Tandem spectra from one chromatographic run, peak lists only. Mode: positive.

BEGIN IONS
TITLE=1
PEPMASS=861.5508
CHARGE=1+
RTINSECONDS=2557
844.5253 28
843.6765 97
837.8208 9
817.7125 7
805.6506 5
803.9572 5
802.6573 16
801.8304 8
776.7084 12
774.6456 5
717.5483 6
693.7885 7
678.5995 9
649.6316 5
605.5446 6
602.2279 8
601.5722 100
523.5127 5
519.5553 23
507.5955 5
345.1863 6
271.1572 12
END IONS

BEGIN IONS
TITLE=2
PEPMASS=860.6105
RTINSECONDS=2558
860.6165 100
843.7219 27
803.0782 3
801.7125 15
787.8962 28
773.4841 8
759.5627 14
756.9812 19
715.3301 14
702.7295 9
600.3985 9
598.4827 8
536.5615 21
518.6986 16
505.2198 11
503.5468 8
387.9362 7
184.1524 25
END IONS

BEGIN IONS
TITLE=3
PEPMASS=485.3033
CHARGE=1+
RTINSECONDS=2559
483.1729 10
467.3975 100
429.2535 6
427.0801 18
425.0827 12
424.2795 13
415.4392 19
411.9301 6
411.2811 16
397.3763 15
392.2762 26
381.4536 11
351.3338 16
331.2053 13
330.1541 13
313.3566 22
306.0526 12
241.1177 28
201.0289 18
189.1663 15
114.0813 24
END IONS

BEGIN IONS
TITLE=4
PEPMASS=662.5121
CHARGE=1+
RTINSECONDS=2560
183.9973 100
END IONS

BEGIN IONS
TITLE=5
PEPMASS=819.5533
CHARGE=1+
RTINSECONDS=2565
647.4995 9
481.2306 12
463.2181 8
221.1812 4
220.1783 17
219.1747 22
195.0027 43
185.0766 10
184.0732 100
END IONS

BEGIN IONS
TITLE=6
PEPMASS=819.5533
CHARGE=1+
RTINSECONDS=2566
814.4377 25
801.6300 10
775.2288 9
747.2968 5
695.6306 5
681.6443 13
673.6323 15
667.7142 20
647.5726 13
541.7113 4
481.1322 13
464.3963 19
463.3036 100
198.0541 11
184.2241 21
END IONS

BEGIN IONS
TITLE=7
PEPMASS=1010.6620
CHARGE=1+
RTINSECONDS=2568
1010.6475 31
992.8329 100
992.0190 19
966.5334 6
950.7828 6
926.6720 5
924.7997 4
890.6138 4
848.8124 10
830.6315 11
769.6337 4
697.5900 4
694.1897 5
668.6161 14
638.5428 4
607.6978 7
606.8623 6
524.4373 11
506.5554 34
485.4867 5
END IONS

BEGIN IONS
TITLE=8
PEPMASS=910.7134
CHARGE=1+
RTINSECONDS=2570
853.8274 8
852.7653 5
850.5074 16
824.8004 5
807.6760 10
806.8094 6
725.5409 6
689.6327 5
650.5475 100
648.7386 9
628.7295 38
624.8364 6
623.4330 10
560.7213 12
558.2223 12
540.1771 4
312.3628 5
283.0320 52
END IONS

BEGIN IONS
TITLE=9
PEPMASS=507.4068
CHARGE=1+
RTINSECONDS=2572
492.1586 28
479.7577 100
478.4302 29
465.5236 25
449.7914 26
337.3646 50
END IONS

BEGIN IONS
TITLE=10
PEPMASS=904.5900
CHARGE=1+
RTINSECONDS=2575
819.5255 13
812.3280 7
572.9200 6
410.3028 6
354.7880 6
349.7199 6
332.7936 6
328.9580 11
286.9902 100
188.9461 6
188.2322 6
184.0737 26
131.0134 5
103.8646 5
99.9806 4
99.9783 5
END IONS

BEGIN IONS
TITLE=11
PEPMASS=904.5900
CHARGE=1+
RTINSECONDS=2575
887.7527 28
886.6865 43
877.4495 9
871.7373 13
870.7960 11
864.5223 14
846.7089 34
845.8544 36
845.1707 25
831.1267 20
819.5201 67
777.4609 12
774.8312 15
726.0409 19
723.8250 14
683.6167 10
618.3357 16
473.0667 15
462.2545 13
386.9373 17
328.0917 11
287.0564 100
END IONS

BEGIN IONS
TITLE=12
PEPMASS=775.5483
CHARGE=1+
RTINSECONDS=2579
757.6729 32
744.8672 12
739.4976 16
728.2211 8
658.2634 5
603.7983 15
499.2860 22
437.2663 27
391.4164 25
339.2614 100
185.0272 12
184.0791 27
165.1915 14
END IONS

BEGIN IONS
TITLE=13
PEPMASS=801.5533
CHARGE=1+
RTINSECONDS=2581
784.4821 10
783.6398 100
765.9019 15
743.6248 13
742.5760 33
741.8846 22
724.2847 22
716.7821 25
703.6082 15
649.5486 14
643.3669 14
527.1924 12
519.3543 14
496.5279 11
471.3046 12
463.2581 10
442.1736 15
433.4236 10
342.4229 16
306.0453 9
185.1337 20
184.1611 34
END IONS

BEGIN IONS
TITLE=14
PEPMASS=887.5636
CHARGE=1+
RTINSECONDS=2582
878.3158 19
870.6556 16
869.5493 35
845.5576 10
843.4596 7
831.8093 12
828.3909 10
802.6438 19
789.6777 6
773.5967 7
743.5521 13
725.5465 8
715.5375 7
645.6306 34
627.5822 100
625.5695 10
545.2487 32
532.4636 6
531.2054 15
431.2406 7
345.2079 8
299.0426 16
END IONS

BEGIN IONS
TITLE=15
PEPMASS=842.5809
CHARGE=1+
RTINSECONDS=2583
586.2496 4
518.4886 5
463.2158 4
280.2650 6
264.2701 15
262.2525 45
184.0732 100
END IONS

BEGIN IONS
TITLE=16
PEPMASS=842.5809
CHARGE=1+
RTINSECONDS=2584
842.5852 100
813.4021 3
754.7417 3
680.8533 6
657.7154 4
609.4893 2
587.3275 2
586.4768 4
578.2988 3
565.2255 3
560.1936 4
559.5822 4
558.1026 3
541.7104 2
519.8450 4
518.5790 16
502.9803 7
500.5979 15
450.4228 2
394.3668 2
264.2107 3
262.2592 9
END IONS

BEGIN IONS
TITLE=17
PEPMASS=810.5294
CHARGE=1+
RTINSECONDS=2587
793.6042 57
792.5841 66
781.4619 7
753.1609 13
751.4683 100
750.7090 12
749.7257 10
725.7399 9
723.6243 26
712.4901 42
695.1304 10
638.2546 8
627.6503 16
625.5819 55
590.9749 9
472.2133 9
470.9986 12
468.5234 10
455.0406 9
408.3906 7
339.3687 9
184.0489 15
END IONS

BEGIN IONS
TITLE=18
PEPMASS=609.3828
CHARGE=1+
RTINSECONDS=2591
591.4609 10
416.8886 4
408.9362 5
185.0766 20
184.0732 100
170.9896 4
106.8929 5
105.1107 10
104.1070 51
END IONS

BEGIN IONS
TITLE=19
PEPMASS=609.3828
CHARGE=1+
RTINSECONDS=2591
592.3888 8
591.4682 82
565.4868 5
549.4103 8
355.0309 100
297.2330 5
281.1535 11
184.1023 5
END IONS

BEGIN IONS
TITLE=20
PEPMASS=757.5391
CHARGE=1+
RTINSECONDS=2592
359.0287 4
355.0681 4
339.2891 33
299.0616 5
281.0507 5
265.2516 5
262.0515 5
195.0026 13
186.0778 9
185.0770 19
184.0732 100
155.0105 20
121.1008 5
95.0857 4
END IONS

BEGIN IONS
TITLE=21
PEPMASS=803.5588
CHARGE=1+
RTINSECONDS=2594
787.3625 8
785.7316 100
784.7278 38
782.4094 29
744.4492 31
718.4832 32
717.6704 38
698.4758 19
580.6559 7
562.1262 28
485.2585 11
472.2129 15
455.2957 20
221.9668 11
184.1113 19
END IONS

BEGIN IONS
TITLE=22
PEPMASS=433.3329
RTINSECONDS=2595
322.9158 5
320.9193 7
212.9464 4
210.9500 37
208.9531 25
98.9843 100
END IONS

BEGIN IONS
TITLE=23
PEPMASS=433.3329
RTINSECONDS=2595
415.3631 59
377.8990 25
343.1036 31
335.3689 47
322.9771 47
320.9518 100
309.1000 14
293.1988 43
289.1379 32
275.0296 78
237.0370 60
209.9994 41
209.0145 21
135.1409 19
127.0570 32
END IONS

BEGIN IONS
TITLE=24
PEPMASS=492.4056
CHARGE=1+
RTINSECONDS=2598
482.0264 29
464.5661 45
410.4416 100
362.2563 52
339.2930 19
306.3570 26
296.2753 48
209.1499 34
177.1031 46
END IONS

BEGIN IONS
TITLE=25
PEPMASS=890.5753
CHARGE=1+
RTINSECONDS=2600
883.2314 33
881.7231 47
872.6227 100
855.9048 29
803.6213 38
783.7347 43
743.6509 29
727.6573 53
672.4471 29
670.8884 29
632.7065 34
631.5025 67
630.7146 81
628.7053 92
592.4059 29
587.3710 30
584.4460 38
583.3729 41
564.6053 50
512.1701 42
339.3763 38
286.9942 39
END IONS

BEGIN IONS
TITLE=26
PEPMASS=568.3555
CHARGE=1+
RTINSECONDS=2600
510.2656 5
509.2679 25
428.1273 8
427.4041 45
426.3985 6
425.3940 8
369.1143 5
288.9654 6
287.9685 36
281.0601 13
270.9590 13
269.9584 42
267.0421 5
243.9794 7
238.9511 10
228.9553 100
221.0957 20
202.9755 9
177.0332 10
163.0175 15
140.9610 5
104.1068 13
END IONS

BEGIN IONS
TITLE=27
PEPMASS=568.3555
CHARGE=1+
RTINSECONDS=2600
550.5068 23
429.0738 7
428.0116 100
269.9624 8
162.9502 5
END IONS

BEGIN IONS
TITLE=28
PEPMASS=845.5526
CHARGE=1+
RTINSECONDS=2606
521.5145 7
505.5195 6
283.2831 4
283.0192 8
282.2788 9
265.2716 61
264.2684 100
253.2727 6
252.2676 11
184.0729 37
END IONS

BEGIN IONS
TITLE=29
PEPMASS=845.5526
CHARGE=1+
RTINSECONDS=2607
828.6227 10
827.5378 29
785.6746 9
772.1211 6
751.9696 12
739.5148 5
708.3712 5
705.7292 4
683.5848 23
661.4553 6
642.1518 6
641.5470 7
565.1913 5
522.9497 4
521.4836 100
520.5760 17
505.2304 28
503.5764 87
410.2204 5
282.9873 4
END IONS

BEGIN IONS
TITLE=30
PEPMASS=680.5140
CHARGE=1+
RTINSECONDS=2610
186.0776 14
185.0769 27
184.0732 100
END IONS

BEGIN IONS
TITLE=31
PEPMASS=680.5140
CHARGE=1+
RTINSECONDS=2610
637.3314 6
625.3895 8
521.5134 4
186.0123 17
185.1009 33
184.0404 100
END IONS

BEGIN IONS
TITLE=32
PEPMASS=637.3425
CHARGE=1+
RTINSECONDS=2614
432.1780 100
431.1744 71
386.2173 7
385.2125 7
376.1160 14
375.1125 14
368.2064 34
367.2030 20
338.1961 13
337.1919 9
312.1438 17
311.1405 18
282.1330 8
281.1298 10
255.0776 4
186.0774 6
185.0767 11
184.0731 39
END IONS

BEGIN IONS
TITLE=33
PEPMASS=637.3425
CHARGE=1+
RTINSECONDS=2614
621.3458 5
620.4001 4
582.2569 12
433.1467 4
432.1578 100
431.1492 69
386.1825 4
376.0760 30
375.1510 39
368.2005 12
367.2535 8
354.1651 14
353.1225 11
311.1994 5
298.0638 8
297.1043 9
184.0398 8
END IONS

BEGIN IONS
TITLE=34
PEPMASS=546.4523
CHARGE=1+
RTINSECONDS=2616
529.3365 32
528.2449 88
488.3710 16
487.5065 100
466.4996 32
446.1697 47
414.4371 33
346.3724 75
345.2331 9
281.1951 48
262.2134 27
225.1002 35
END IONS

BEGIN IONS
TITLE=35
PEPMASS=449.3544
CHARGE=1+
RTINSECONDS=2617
431.3983 5
309.2344 20
308.2239 12
307.2523 5
291.1415 100
290.1613 94
289.0674 29
143.0868 15
142.0848 44
141.0889 57
99.0478 10
END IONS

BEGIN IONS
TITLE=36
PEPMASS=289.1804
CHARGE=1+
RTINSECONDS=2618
272.2017 18
271.2298 100
253.2900 13
247.0287 32
243.2214 4
229.0221 18
228.1585 16
219.0550 27
205.2132 18
189.1907 5
179.1654 16
106.1313 33
88.0329 11
END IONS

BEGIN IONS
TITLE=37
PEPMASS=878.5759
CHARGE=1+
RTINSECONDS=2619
861.5138 72
860.7003 83
859.8174 13
834.6099 19
821.7255 24
819.6628 100
818.5840 54
791.5157 23
780.7777 45
760.4740 27
732.6091 26
684.3790 13
679.6689 19
678.8295 17
647.5200 13
636.4683 14
568.5791 15
566.2626 20
363.4423 20
339.1428 16
294.0677 16
184.0617 15
END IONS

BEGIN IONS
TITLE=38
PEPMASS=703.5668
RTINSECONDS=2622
686.5386 5
685.6362 16
185.9599 10
184.9659 31
184.0181 100
END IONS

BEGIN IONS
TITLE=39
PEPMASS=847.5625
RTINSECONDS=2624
829.6055 30
788.7546 10
750.1382 15
746.5149 31
745.7367 20
662.7998 13
648.6373 48
647.7677 14
629.3859 22
627.6754 9
626.6564 17
587.5081 23
564.2588 16
521.5052 18
509.2455 100
503.5711 26
459.3040 26
411.2635 29
328.4038 12
265.1828 11
223.0428 14
221.9536 92
END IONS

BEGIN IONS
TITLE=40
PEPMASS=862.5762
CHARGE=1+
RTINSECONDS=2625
845.8207 5
844.6837 100
764.8870 7
761.4490 14
663.4537 9
605.8865 9
580.4546 5
538.7491 5
523.2402 4
520.5842 35
506.3152 13
373.2489 5
237.8879 4
END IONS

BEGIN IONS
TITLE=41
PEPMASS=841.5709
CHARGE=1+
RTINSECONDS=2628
833.1898 25
824.7528 20
823.7170 100
798.3572 27
781.2858 13
770.4928 20
767.7151 26
756.7454 17
741.7866 12
723.8462 12
719.7050 16
687.6958 11
631.5638 10
621.5599 20
581.5155 17
576.5481 12
557.1186 12
544.5164 10
503.2209 14
485.3517 17
461.3368 26
262.3281 10
END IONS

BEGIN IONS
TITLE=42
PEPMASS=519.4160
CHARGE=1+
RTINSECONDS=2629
504.2245 50
503.2276 17
502.4609 24
501.5593 100
491.3751 8
486.4234 5
463.3330 16
413.2289 12
412.2166 5
402.2122 9
340.2202 14
320.2645 7
313.8279 9
284.1838 10
281.0122 6
238.1057 6
217.2069 6
212.2390 8
206.9866 4
175.2088 5
END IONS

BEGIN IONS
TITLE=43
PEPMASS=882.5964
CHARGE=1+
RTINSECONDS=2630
882.5894 71
184.0731 100
END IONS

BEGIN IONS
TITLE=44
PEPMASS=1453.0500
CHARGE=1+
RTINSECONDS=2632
1436.2228 31
1418.5016 19
1417.7561 64
1397.9174 16
1395.9886 100
1393.6505 21
1365.9135 22
1337.9231 14
1268.1243 22
1250.6060 20
1188.3849 24
1113.3169 16
933.3068 15
899.7427 5
877.5444 23
862.5354 23
775.1337 9
END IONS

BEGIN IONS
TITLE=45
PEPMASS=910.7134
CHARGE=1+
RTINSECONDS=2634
650.4667 6
628.5375 14
284.0221 20
283.0186 100
265.0083 5
184.0732 16
END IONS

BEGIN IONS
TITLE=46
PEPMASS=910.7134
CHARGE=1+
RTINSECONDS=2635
872.5809 5
668.6382 7
668.0159 4
651.4019 7
650.4857 100
649.6409 16
628.5382 18
283.8934 4
282.9588 41
END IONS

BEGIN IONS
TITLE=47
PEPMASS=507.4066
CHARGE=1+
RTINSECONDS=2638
501.2889 42
489.3477 15
479.7152 46
465.3066 30
463.6739 41
412.1614 35
315.0440 6
297.2602 100
279.2926 16
269.2522 24
224.9726 40
211.0723 44
183.0743 22
END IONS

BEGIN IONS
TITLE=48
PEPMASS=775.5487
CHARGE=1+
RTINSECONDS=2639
763.5045 10
757.7052 30
756.4196 6
704.5625 5
621.6384 5
603.6169 6
519.2604 6
185.1334 5
184.1109 100
END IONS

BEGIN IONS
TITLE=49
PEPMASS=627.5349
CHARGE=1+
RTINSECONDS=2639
627.5285 97
609.5838 8
571.4763 6
553.6115 11
345.2517 59
341.3476 11
340.3659 11
339.2788 100
337.3053 5
321.2429 7
289.2598 8
271.2010 16
265.2784 14
261.3200 7
247.2869 9
243.2396 4
215.1663 5
175.1450 5
145.0883 5
135.1135 5
END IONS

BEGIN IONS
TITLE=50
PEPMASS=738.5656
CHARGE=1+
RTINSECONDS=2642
603.5426 100
529.5192 10
475.2555 29
457.2345 18
419.2285 23
401.2065 25
339.3023 4
323.3466 5
321.2252 15
303.1865 42
285.2219 13
275.2552 5
265.1860 61
247.1791 13
211.0354 18
185.0214 5
183.9887 32
155.0002 13
END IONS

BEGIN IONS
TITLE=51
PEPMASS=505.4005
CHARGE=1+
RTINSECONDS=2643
488.4205 100
487.5369 67
445.4555 53
428.2233 55
278.0277 19
223.1404 12
150.9675 70
END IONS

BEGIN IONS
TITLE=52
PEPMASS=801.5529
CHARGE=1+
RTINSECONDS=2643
784.7264 33
783.8723 100
744.1447 74
742.5511 61
741.4219 92
712.5973 24
660.5186 38
621.3385 24
618.6763 45
583.3054 26
582.4485 19
533.4884 26
506.7524 41
463.4486 62
461.3478 46
460.4490 47
459.4254 41
374.4033 21
362.3954 62
339.3622 23
185.1291 89
184.0901 86
END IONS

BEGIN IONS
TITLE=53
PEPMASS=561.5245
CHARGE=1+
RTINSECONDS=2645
543.5311 18
526.7087 10
519.0414 9
486.4522 16
485.4231 11
479.0453 9
377.3299 10
321.2801 59
319.2368 38
307.2498 34
281.2652 100
277.3147 13
249.2193 9
225.2718 30
207.1708 9
205.1125 24
183.1823 11
158.9342 12
155.1368 17
151.0443 8
121.0182 9
113.0168 8
END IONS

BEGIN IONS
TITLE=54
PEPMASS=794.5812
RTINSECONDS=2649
776.6246 35
759.5819 12
758.8430 27
735.5410 16
720.6176 11
696.5062 22
682.4337 7
675.6294 27
671.8086 11
660.5270 14
654.6956 12
653.8555 13
569.2061 18
440.2882 20
437.2460 15
184.0627 100
END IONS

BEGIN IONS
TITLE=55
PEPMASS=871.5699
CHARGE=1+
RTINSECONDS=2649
769.7669 4
611.5405 25
589.5170 12
462.3249 4
451.1136 4
313.2540 5
283.0189 100
269.2239 5
198.2450 4
187.9574 5
184.0732 39
150.1722 4
149.0496 5
END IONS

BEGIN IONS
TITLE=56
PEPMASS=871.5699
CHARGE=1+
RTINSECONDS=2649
853.7067 6
629.5237 4
611.5444 100
589.5145 10
505.3176 4
371.3061 5
283.0214 31
END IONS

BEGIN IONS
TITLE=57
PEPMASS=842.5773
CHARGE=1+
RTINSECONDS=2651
830.1017 12
826.5977 30
800.5189 16
787.3507 8
784.6609 8
771.3932 16
690.4691 7
681.4846 13
675.4211 5
663.5856 15
660.4656 9
601.4409 18
583.4122 10
581.0417 11
561.5363 100
528.3962 12
518.7889 10
513.3130 18
282.9796 41
263.2696 6
248.1283 5
END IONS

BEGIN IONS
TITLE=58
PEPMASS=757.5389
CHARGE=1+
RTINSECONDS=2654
339.2895 33
265.2516 6
186.0778 8
185.0770 10
184.0732 100
155.0106 17
END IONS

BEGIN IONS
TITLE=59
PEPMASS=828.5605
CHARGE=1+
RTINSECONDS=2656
810.6296 100
786.4658 12
768.4918 43
741.6799 17
730.7261 17
720.4357 13
704.4420 12
643.7000 19
619.0353 13
610.3599 12
588.3466 12
563.3484 27
561.4427 13
544.2996 10
510.4120 14
482.3619 15
472.2491 22
470.1028 13
410.1151 10
366.1017 16
262.9413 14
184.0201 73
END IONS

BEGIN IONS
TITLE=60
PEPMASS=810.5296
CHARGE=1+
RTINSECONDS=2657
799.6825 6
795.4680 18
767.8481 37
726.6282 17
713.6437 100
689.5824 19
626.5159 18
595.3287 12
592.6763 16
572.1865 16
375.4420 16
362.3308 20
207.7827 13
184.0733 21
END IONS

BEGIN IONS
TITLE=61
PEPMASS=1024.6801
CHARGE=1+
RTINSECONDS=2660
1011.9457 5
1007.3516 7
1006.6239 100
980.7594 6
862.7030 15
844.6809 13
797.5481 4
538.5947 17
537.6164 8
520.5865 29
518.5565 7
END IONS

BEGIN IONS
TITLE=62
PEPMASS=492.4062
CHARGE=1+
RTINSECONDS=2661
474.4741 100
462.3842 23
373.1602 5
362.2218 4
264.2607 72
236.2106 55
END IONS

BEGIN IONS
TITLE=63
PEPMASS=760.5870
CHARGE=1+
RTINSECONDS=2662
742.5677 5
619.5187 24
575.5415 100
183.9655 30
END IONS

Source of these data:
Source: Homo sapiens
MS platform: LTQ Orbitrap Velos
Preparation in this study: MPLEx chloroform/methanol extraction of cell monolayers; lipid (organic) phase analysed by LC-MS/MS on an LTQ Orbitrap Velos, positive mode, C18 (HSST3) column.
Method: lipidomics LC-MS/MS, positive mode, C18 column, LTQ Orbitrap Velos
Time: 24 h
Material: cultured lung cells, lipid extract
Extract: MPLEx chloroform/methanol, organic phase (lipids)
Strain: Calu-3
Treatment: mock infection
Dataset: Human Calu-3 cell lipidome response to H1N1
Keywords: omics, lipidomics, H7N9
MassIVE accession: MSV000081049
